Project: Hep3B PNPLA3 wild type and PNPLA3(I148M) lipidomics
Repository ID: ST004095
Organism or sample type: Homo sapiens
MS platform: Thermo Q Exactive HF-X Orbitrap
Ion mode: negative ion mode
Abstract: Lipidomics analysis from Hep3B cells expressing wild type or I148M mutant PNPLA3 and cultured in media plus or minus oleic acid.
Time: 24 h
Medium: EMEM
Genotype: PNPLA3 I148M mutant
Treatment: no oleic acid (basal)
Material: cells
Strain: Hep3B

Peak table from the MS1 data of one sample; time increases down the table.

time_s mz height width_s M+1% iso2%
1311 334.9973 2.0e5 36 - -
1311 510.4972 1.1e5 21 25 -
1311 733.7447 8.1e4 21 67 -
1311 559.4398 7.6e4 19 36 -
1311 531.4087 6.0e4 21 47 -
1311 587.4718 4.9e4 30 - -
1311 803.8232 4.3e4 32 - -
1311 673.4813 4.0e4 9 - -
1312 539.5051 6.0e4 15 - -
1313 705.7133 1.1e5 18 - -
1313 773.6419 5.3e4 18 66 -
1314 1013.8758 1.3e5 4 59 -
1314 486.9966 8.0e4 19 - -
1314 720.7326 4.8e4 17 - -
1314 636.6384 4.6e4 20 - -
1314 580.5759 4.6e4 31 - -
1315 265.9507 5.5e4 18 - -
1316 248.9844 6.5e4 7 - -
1316 503.8818 4.4e4 47 - -
1316 392.9562 4.2e4 36 - -
1317 430.0690 8.8e4 13 - -
1317 359.0708 6.8e4 21 - -
1317 435.8940 6.2e4 19 - -
1317 265.9378 4.0e4 8 - -
1318 536.8840 1.9e5 39 - -
1318 204.9700 1.3e5 16 - -
1318 460.9436 4.7e4 18 - -
1318 352.9880 4.3e4 21 - -
1318 286.0268 1.6e5 15 - -
1318 367.9606 6.2e4 14 - -
1318 407.1688 5.8e4 44 - -
1318 444.8912 4.5e4 15 - -
1319 248.8920 1.1e5 12 - -
1319 250.1083 1.0e5 9 - -
1319 247.8201 8.8e4 8 - -
1320 386.9398 6.9e4 18 - -
1320 453.9261 4.9e4 41 45 -
1321 249.0289 1.1e5 10 - -
1321 296.8931 1.0e5 16 - -
1321 297.1530 8.4e4 231 - -
1322 248.9722 3.4e5 32 - -
1322 504.9365 3.1e5 38 13 -
1322 274.9768 2.6e5 66 - -
1322 522.9146 6.9e4 38 - -
1322 295.9514 6.7e4 35 - -
1322 557.5033 4.3e4 4 - -
1323 273.9804 7.1e4 18 - -
1323 214.3783 5.7e4 5 - -
1323 248.9361 5.4e4 5 - -
1323 546.9269 5.2e4 17 - -
1323 566.9008 5.0e4 18 - -
1323 503.9356 4.3e4 24 - -
1324 473.2827 5.9e4 22 - -
1324 369.9649 4.6e4 28 - -
1324 657.8887 4.2e4 6 - -
1325 410.9515 7.3e4 21 - -
1325 348.9541 6.4e4 62 - -
1325 640.9116 5.6e4 35 - -
1325 227.9816 4.8e4 13 - -
1325 214.3805 7.3e4 39 - -
1325 364.8796 6.0e4 39 - -
1326 597.5467 4.4e4 27 - -
1329 330.0362 4.1e4 42 - -
1331 797.6030 2.7e5 12 60 18
1331 777.6340 5.8e4 5 39 -
1331 677.5430 4.4e4 5 35 -
1332 244.9006 2.3e5 193 - -
1332 859.5877 2.0e5 13 60 22
1332 793.6295 1.5e5 11 54 -
1332 843.5930 7.4e4 13 78 -
1332 769.5710 5.8e4 5 54 -
1332 1095.8523 4.8e4 8 - -
1332 839.6191 4.7e4 16 81 -
1333 553.5021 4.0e4 93 - -
1334 248.9845 4.6e4 12 - -
1334 226.9110 4.2e4 24 - -
1335 248.9692 5.9e4 11 - -
1335 775.7910 4.9e4 5 - -
1335 241.9961 9.5e4 7 23 -
1335 674.9347 6.3e4 44 - -
1335 594.5916 5.5e4 9 - -
1335 484.4458 4.2e4 15 - -
1335 678.6858 4.1e4 9 - -
1335 528.9307 4.0e4 25 - -
1336 538.9596 1.3e5 48 - -
1336 240.9284 4.2e4 11 - -
1337 578.8690 8.3e4 42 - -
1337 471.3872 4.2e4 46 - -
1338 249.0300 1.2e5 12 - -
1338 436.9496 1.1e5 40 - -
1338 469.9130 5.7e4 39 - -
1338 329.2333 4.3e4 63 - -
1339 248.8876 1.3e5 21 - -
1339 248.9886 4.3e4 8 - -
1340 248.9798 5.4e4 14 - -
1341 229.9054 7.9e4 43 - -
1341 248.9362 5.1e4 7 - -
1342 458.8678 4.5e4 18 - -
1343 374.9066 1.4e5 20 - -
1343 333.9381 7.5e4 20 - -
1343 404.9298 4.0e4 16 - -
1343 214.3834 6.1e4 7 - -
1343 401.9255 5.5e4 43 - -
1344 470.9721 1.4e5 46 - -
1344 442.8940 1.1e5 45 - -
1344 280.8984 8.3e4 20 - -
1345 249.0332 1.3e5 15 - -
1345 510.8812 9.4e4 41 - -
1345 606.9473 8.0e4 47 - -
1345 582.8802 5.9e4 20 - -
1345 312.8882 5.2e4 19 - -
1347 248.9847 4.0e4 10 - -
1351 210.9160 4.8e4 59 - -
1352 248.9724 2.5e5 56 - -
1352 249.0355 7.5e4 4 - -
1352 646.8568 5.3e4 62 - -
1353 782.8324 4.0e4 49 - -
1354 667.6252 9.8e4 32 - -
1355 861.5927 6.5e4 20 - -
1355 1008.9015 4.2e4 63 - -
1365 226.9626 3.9e4 6 - -
1366 249.0326 7.9e4 40 - -
1366 792.8605 5.3e4 55 - -
1366 714.8453 5.0e4 4 - -
1367 248.9884 4.2e4 7 - -
1369 248.8908 6.7e4 6 - -
1369 214.3811 6.6e4 42 - -
1369 514.4544 5.2e4 15 - -
1369 621.4754 4.2e4 108 - -
1371 860.8482 4.0e4 11 - -
1374 248.9766 4.2e4 17 - -
1375 248.8911 5.3e4 21 - -
1377 285.2072 4.2e4 83 - -
1384 861.5929 8.0e4 30 - -
1384 845.5975 5.1e4 21 - -
1384 781.6078 4.3e4 33 - -
1388 770.5748 5.6e4 22 - -
1388 723.6268 3.9e4 37 - -
1389 844.5958 1.2e5 21 - -
1390 1096.8566 6.3e4 21 49 -
1391 710.6499 1.4e5 154 - -
1391 777.6341 8.8e4 22 53 -
1391 811.5822 7.8e4 31 46 -
1393 717.6113 4.9e4 16 - -
1393 265.1479 4.5e4 119 - -
1393 716.6163 4.0e4 25 - -
1394 860.5907 2.2e5 31 - -
1395 214.3824 7.5e4 37 - -
1396 795.5885 4.0e4 7 - -
1398 582.5308 7.2e4 64 - -
1398 226.9655 5.4e4 49 - -
1398 542.4863 4.8e4 42 - -
1399 743.5957 1.8e5 154 - -
1399 525.4709 6.0e4 117 44 -
1399 693.6528 4.1e4 12 - -
1400 610.5617 8.1e4 41 - -
1400 525.4901 4.3e4 7 - -
1400 528.9308 4.1e4 17 - -
1400 441.3950 4.1e4 17 - -
1400 810.9100 4.0e4 11 - -
1401 467.4469 3.7e5 149 37 9
1401 453.4315 3.4e5 152 35 6
1401 509.4939 3.0e5 92 45 -
1401 439.4157 3.0e5 152 34 -
1401 495.4785 3.0e5 118 42 12
1401 537.5254 2.6e5 43 37 -
1401 425.4002 2.6e5 151 37 -
1401 565.5567 2.3e5 10 38 -
1401 248.9724 2.3e5 31 - -
1401 397.3688 2.2e5 58 25 -
1401 551.5411 2.1e5 12 36 -
1401 411.3845 1.7e5 15 29 -
1401 521.9131 1.4e5 16 - -
1401 579.5723 1.3e5 9 44 -
1401 498.1534 8.6e4 8 40 -
1401 249.0351 8.2e4 6 - -
1401 511.4734 8.0e4 6 - -
1401 723.6863 7.6e4 63 - -
1401 572.9243 6.8e4 10 - -
1401 486.9970 6.7e4 12 - -
1401 705.7133 5.8e4 16 - -
1401 541.4644 5.1e4 14 45 -
1401 493.4626 5.0e4 14 - -
1401 497.4397 4.9e4 22 - -
1401 437.4002 4.9e4 26 - -
1401 803.8232 4.8e4 13 - -
1401 469.4262 4.6e4 20 - -
1401 608.6071 4.5e4 17 - -
1401 1013.8782 4.4e4 13 - -
1401 277.1445 4.4e4 29 - -
1401 386.9399 4.4e4 13 - -
1401 678.6852 4.3e4 10 - -
1401 594.8436 4.1e4 7 - -
1401 776.5452 4.1e4 7 - -
1401 456.4141 3.9e4 21 - -
1402 701.5844 3.4e5 152 - -
1402 523.5097 2.1e5 90 42 -
1402 241.9961 2.1e5 6 15 -
1402 593.5881 1.6e5 7 40 -
1402 649.6512 8.7e4 6 46 -
1402 248.8882 8.3e4 43 - -
1402 248.9482 8.1e4 15 - -
1402 242.9945 7.5e4 6 - -
1402 204.9702 7.3e4 11 - -
1402 295.9511 6.9e4 8 - -
1402 622.6226 6.3e4 10 - -
1402 831.8543 5.6e4 14 - -
1402 732.6253 5.3e4 57 - -
1402 465.4311 4.8e4 6 - -
1402 742.9227 4.6e4 36 - -
1402 512.4770 4.5e4 5 - -
1402 540.5084 4.5e4 6 - -
1402 376.9036 4.4e4 8 - -
1402 733.7447 4.4e4 11 - -
1402 817.8382 4.3e4 19 - -
1402 664.9066 4.2e4 8 - -
1402 845.8694 3.9e4 11 80 -
1402 595.5687 3.9e4 16 - -
1403 483.4420 1.0e5 86 - -
1403 247.8200 5.1e4 9 - -
1403 521.4937 4.0e4 10 - -
1404 311.1687 2.1e5 253 26 -
1404 325.1843 1.6e5 254 - -
1404 250.1086 5.3e4 10 - -
1405 581.5277 1.6e5 154 - -
1405 249.0307 8.3e4 10 - -
1405 248.8846 5.3e4 5 - -
1405 297.0592 4.5e4 23 - -
1405 567.5369 4.1e4 32 - -
1406 612.5654 1.0e5 158 - -
1406 214.3786 6.5e4 16 - -
1407 485.4199 1.2e5 154 - -
1407 714.6239 9.2e4 123 - -
1411 711.6539 4.3e4 36 - -
1413 751.7174 5.3e4 59 - -
1416 1029.8729 9.8e4 151 - -
1416 569.4950 4.1e4 11 - -
1419 744.5990 9.9e4 150 - -
1419 587.4715 5.5e4 133 - -
1424 383.3533 6.0e4 92 - -
1424 781.6077 5.5e4 38 47 -
1424 625.5781 4.4e4 118 - -
1426 815.6045 1.5e5 97 - -
1428 685.5060 5.4e4 120 46 -
1428 649.5122 6.9e4 21 40 -
1429 657.4747 8.2e4 100 - -
1432 677.5439 5.7e4 42 - -
1432 795.6344 4.9e4 24 - -
1435 770.5747 6.3e4 35 - -
1435 795.5881 5.3e4 16 - -
1437 726.6453 2.9e5 193 - -
1437 703.5909 5.5e4 46 - -
1437 248.8858 4.2e4 11 - -
1438 214.3835 7.8e4 48 - -
1439 609.5584 1.8e5 175 - -
1439 556.5021 1.7e5 158 - -
1439 695.6561 8.6e4 154 - -
1439 724.6891 4.4e4 67 - -
1439 688.9574 4.0e4 59 - -
1440 457.3884 8.7e4 152 - -
1440 455.4107 8.6e4 48 - -
1440 248.9482 5.8e4 8 - -
1440 569.4950 4.2e4 15 - -
1440 260.0358 4.0e4 28 - -
1440 727.6005 1.2e5 120 - -
1440 773.6419 6.2e4 150 - -
1440 499.4184 4.5e4 121 - -
1441 713.6205 2.0e5 122 - -
1441 757.6466 8.7e4 114 56 -
1442 719.7294 4.1e4 13 - -
1443 709.6465 2.9e5 151 - -
1443 640.5958 8.0e4 66 - -
1444 702.5875 1.7e5 124 - -
1444 513.4520 1.1e5 156 - -
1444 471.4042 7.1e4 99 44 -
1444 681.6153 5.3e4 108 - -
1444 553.5023 4.4e4 27 - -
1445 1027.8665 3.1e5 193 - -
1445 748.6191 7.7e4 149 - -
1445 714.8443 4.7e4 16 - -
1446 500.4390 1.3e5 186 - -
1447 1007.8975 5.0e4 69 - -
1448 569.5153 9.8e4 83 - -
1448 599.5078 4.1e4 51 - -
1449 226.9655 6.7e4 63 - -
1449 778.6376 6.2e4 55 - -
1450 727.6484 7.9e4 131 - -
1450 462.3227 6.0e4 109 - -
1451 685.5886 6.9e4 131 - -
1451 716.6164 4.4e4 39 - -
1452 799.6097 1.1e5 97 - -
1452 214.3801 6.0e4 12 - -
1453 769.5702 1.1e5 97 - -
1453 811.5821 8.9e4 95 - -
1454 1011.8711 1.1e5 125 - -
1455 1028.8697 2.1e5 182 - -
1455 728.6032 5.8e4 106 - -
1457 696.6580 4.9e4 59 - -
1458 593.4436 4.6e4 48 - -
1459 513.4336 4.9e4 17 - -
1460 747.6169 3.4e5 193 - -
1460 637.5901 6.0e4 43 - -
1460 369.3375 4.7e4 86 - -
1461 499.4357 3.7e5 186 - -
1461 248.9724 2.0e5 37 - -
1461 541.4849 1.1e5 159 - -
1461 248.9451 7.3e4 15 - -
1461 486.4229 5.4e4 68 - -
1461 571.4763 4.8e4 64 - -
1461 1018.8402 4.0e4 26 - -
1462 248.8865 6.1e4 13 - -
1462 248.9482 5.6e4 7 - -
1462 315.2540 4.9e4 39 - -
1462 583.5310 2.8e5 158 - -
1462 738.5831 5.3e4 41 - -
1463 529.4718 4.4e4 19 - -
1466 742.9229 4.8e4 57 - -
1467 721.5862 4.7e4 86 62 -
1468 214.3805 6.9e4 11 - -
1469 611.5626 2.0e5 185 - -
1471 300.9199 3.9e4 94 - -
1472 1017.8372 5.1e4 57 - -
1472 717.6115 4.3e4 54 - -
1472 249.0343 4.3e4 32 - -
1473 735.5821 2.9e5 151 - -
1473 793.6293 2.7e5 96 - -
1474 841.6274 5.1e4 45 - -
1474 812.5854 4.7e4 83 - -
1475 795.6347 4.6e4 36 - -
1476 597.5468 5.7e4 49 - -
1478 798.6063 3.7e5 97 - -
1478 794.6327 1.3e5 96 - -
1478 839.6189 1.1e5 63 - -
1479 639.5941 1.5e5 157 - -
1480 713.5379 5.6e4 68 - -
1480 668.6268 5.5e4 42 - -
1481 248.9726 2.3e5 39 - -
1481 777.6343 1.0e5 97 - -
1481 248.9451 5.1e4 26 - -
1482 1095.8536 1.1e5 96 - -
1483 629.4433 6.1e4 29 - -
1483 723.6266 4.6e4 55 - -
1484 1012.8746 7.5e4 20 - -
1484 761.6047 5.7e4 139 - -
1484 741.5696 4.0e4 29 - -
1485 715.6134 9.0e4 97 - -
1486 737.5806 1.2e5 133 - -
1487 720.5902 6.1e4 38 - -
1487 249.0305 4.6e4 29 - -
1487 557.5032 4.2e4 27 - -
1488 621.4752 4.2e4 26 58 -
1489 248.8891 4.5e4 32 - -
1490 719.5867 1.2e5 97 - -
1490 1079.8583 4.9e4 30 - -
1491 584.5340 1.3e5 165 - -
1491 213.9105 7.2e4 136 - -
1491 299.2592 4.0e4 47 - -
1492 1096.8571 8.5e4 58 - -
1492 214.3858 4.5e4 6 - -
1492 569.4947 4.2e4 13 - -
1493 861.5928 1.1e5 60 - -
1493 845.5980 6.7e4 41 - -
1496 840.6218 8.5e4 59 - -
1496 816.6074 3.9e4 37 - -
1497 742.6324 5.5e4 68 - -
1498 762.6012 2.3e5 97 53 -
1498 736.5854 1.5e5 98 - -
1499 299.9191 2.5e5 260 - -
1499 214.3818 6.9e4 13 - -
1499 229.9370 5.4e4 23 - -
1499 1141.8432 5.8e4 24 76 -
1500 843.5929 3.2e5 42 61 -
1500 815.5621 4.8e4 39 - -
1501 236.9300 3.3e5 9 - -
1501 233.9304 2.4e5 8 - -
1501 204.9399 2.1e5 21 - -
1501 234.9292 1.9e5 6 - -
1501 230.9314 1.7e5 5 - -
1501 202.9392 1.5e5 6 - -
1501 232.9302 1.2e5 25 - -
1501 203.9406 9.5e4 5 - -
1501 206.9421 8.5e4 43 - -
1501 860.8482 6.5e4 6 - -
1501 229.0899 5.5e4 9 - -
1501 928.8365 4.3e4 4 - -
1502 656.8856 2.5e5 5 - -
1502 536.8844 2.5e5 5 - -
1502 514.8928 2.4e5 5 - -
1502 604.8718 2.0e5 5 - -
1502 582.8802 1.8e5 5 14 -
1502 724.8733 1.6e5 5 - -
1502 367.9066 1.6e5 9 22 -
1502 672.8597 1.4e5 5 - -
1502 650.8675 1.1e5 5 - -
1502 740.8477 9.9e4 5 - -
1502 792.8614 9.6e4 5 - -
1502 435.8941 8.7e4 8 - -
1502 371.9010 8.3e4 6 - -
1502 718.8552 7.8e4 5 - -
1502 808.8346 6.7e4 4 - -
